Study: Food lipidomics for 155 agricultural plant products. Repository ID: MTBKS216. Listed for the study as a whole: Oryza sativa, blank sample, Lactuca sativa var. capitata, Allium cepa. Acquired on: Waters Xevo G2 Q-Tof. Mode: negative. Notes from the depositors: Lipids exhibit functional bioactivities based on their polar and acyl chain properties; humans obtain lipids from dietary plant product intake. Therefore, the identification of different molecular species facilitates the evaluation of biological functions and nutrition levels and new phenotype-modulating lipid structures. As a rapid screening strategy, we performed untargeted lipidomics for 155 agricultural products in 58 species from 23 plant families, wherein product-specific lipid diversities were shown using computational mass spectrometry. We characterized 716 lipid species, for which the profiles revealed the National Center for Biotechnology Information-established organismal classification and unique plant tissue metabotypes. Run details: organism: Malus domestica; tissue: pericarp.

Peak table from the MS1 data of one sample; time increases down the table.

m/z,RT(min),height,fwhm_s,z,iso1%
144.880,1.85,2.7e2,2,-,-
137.010,1.85,1.6e2,5,-,-
443.304,1.86,3.1e2,2,-,-
99.924,1.86,2.1e2,5,-,-
159.976,1.86,1.0e2,2,-,-
331.949,1.87,4.0e2,6,-,-
199.803,1.87,2.7e2,2,-,-
195.811,1.88,4.2e2,4,-,-
144.020,1.88,2.2e2,1,-,-
133.921,1.88,1.5e2,4,-,-
345.968,1.88,2.0e2,2,-,-
635.385,1.88,4.6e2,2,-,-
235.914,1.88,1.9e2,1,-,-
123.056,1.89,2.2e2,2,-,-
191.020,1.89,1.6e2,3,-,-
621.409,1.89,1.0e2,3,-,-
227.936,1.90,2.7e2,2,-,-
197.807,1.90,5.6e2,3,-,-
322.712,1.90,3.1e2,4,-,-
177.913,1.91,4.9e2,3,-,-
324.710,1.91,3.1e2,1,-,-
467.317,1.91,3.1e2,2,-,-
513.366,1.91,2.9e2,1,-,-
99.925,1.91,1.5e2,2,-,-
259.873,1.91,1.1e2,2,-,-
320.721,1.92,4.1e2,5,-,-
121.039,1.92,3.9e2,2,-,-
109.040,1.92,3.8e2,3,-,-
474.366,1.92,2.7e2,2,-,-
225.962,1.92,1.6e2,2,-,-
696.390,1.93,2.4e2,3,-,-
142.882,1.94,1.7e2,5,-,-
609.386,1.95,1.4e2,4,-,-
181.966,1.96,1.2e2,2,-,-
570.165,1.97,4.8e2,4,-,-
161.045,1.98,1.4e2,6,-,-
554.307,1.99,5.0e2,5,-,-
550.364,1.99,3.6e2,6,-,-
657.275,1.99,3.6e2,5,-,-
1499.885,1.99,3.0e2,2,-,-
